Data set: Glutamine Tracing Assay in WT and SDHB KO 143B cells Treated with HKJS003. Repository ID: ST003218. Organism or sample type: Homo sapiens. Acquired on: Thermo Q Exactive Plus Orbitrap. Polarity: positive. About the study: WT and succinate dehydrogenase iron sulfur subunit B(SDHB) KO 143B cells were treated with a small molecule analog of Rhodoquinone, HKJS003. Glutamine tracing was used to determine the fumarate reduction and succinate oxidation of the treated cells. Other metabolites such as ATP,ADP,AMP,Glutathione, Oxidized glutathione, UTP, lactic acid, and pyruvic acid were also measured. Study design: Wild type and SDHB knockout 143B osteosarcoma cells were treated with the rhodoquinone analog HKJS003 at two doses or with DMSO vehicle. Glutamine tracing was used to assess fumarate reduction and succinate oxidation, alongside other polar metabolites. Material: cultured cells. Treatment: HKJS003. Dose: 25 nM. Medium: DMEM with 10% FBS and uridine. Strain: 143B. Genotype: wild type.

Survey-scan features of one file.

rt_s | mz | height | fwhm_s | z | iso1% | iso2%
152 | 292.108 | 6.0e4 | 10 | - | - | -
152 | 232.191 | 4.8e4 | 32 | - | - | -
152 | 216.160 | 3.7e4 | 15 | - | - | -
152 | 326.378 | 3.4e4 | 13 | - | - | -
152 | 248.237 | 3.3e4 | 10 | - | - | -
153 | 568.298 | 2.7e5 | 12 | 1 | 34 | -
153 | 167.016 | 6.4e4 | 41 | - | - | -
153 | 515.170 | 5.6e4 | 13 | - | - | -
153 | 119.086 | 4.9e4 | 31 | - | - | -
153 | 133.086 | 4.8e4 | 32 | - | - | -
153 | 202.108 | 3.9e4 | 47 | - | - | -
153 | 182.118 | 3.5e4 | 31 | - | - | -
153 | 141.066 | 3.3e4 | 29 | - | - | -
154 | 352.075 | 1.8e5 | 15 | 1 | 19 | -
154 | 186.058 | 4.5e4 | 28 | - | - | -
154 | 118.083 | 4.4e4 | 80 | - | - | -
154 | 188.129 | 4.0e4 | 39 | - | - | -
156 | 280.163 | 3.9e4 | 13 | - | - | -
156 | 214.099 | 2.8e4 | 13 | - | - | -
156 | 212.149 | 2.7e4 | 12 | - | - | -
157 | 118.091 | 5.3e4 | 51 | - | - | -
157 | 118.082 | 5.1e4 | 87 | - | - | -
157 | 289.274 | 4.6e4 | 138 | - | - | -
157 | 197.154 | 2.7e4 | 25 | - | - | -
157 | 140.069 | 2.4e4 | 7 | - | - | -
159 | 223.123 | 8.7e4 | 15 | - | - | -
159 | 118.090 | 4.1e4 | 52 | - | - | -
159 | 208.133 | 3.4e4 | 42 | - | - | -
159 | 141.091 | 3.1e4 | 13 | - | - | -
159 | 134.071 | 2.9e4 | 7 | - | - | -
159 | 166.134 | 2.7e4 | 35 | - | - | -
160 | 180.138 | 3.3e4 | 28 | - | - | -
162 | 192.138 | 1.3e5 | 49 | - | - | -
162 | 183.092 | 4.3e4 | 10 | - | - | -
162 | 168.102 | 4.2e4 | 54 | - | - | -
162 | 227.176 | 3.7e4 | 20 | - | - | -
163 | 170.129 | 3.9e4 | 26 | - | - | -
163 | 84.056 | 3.3e4 | 19 | - | - | -
163 | 319.284 | 2.9e4 | 10 | - | - | -
163 | 141.051 | 2.8e4 | 13 | - | - | -
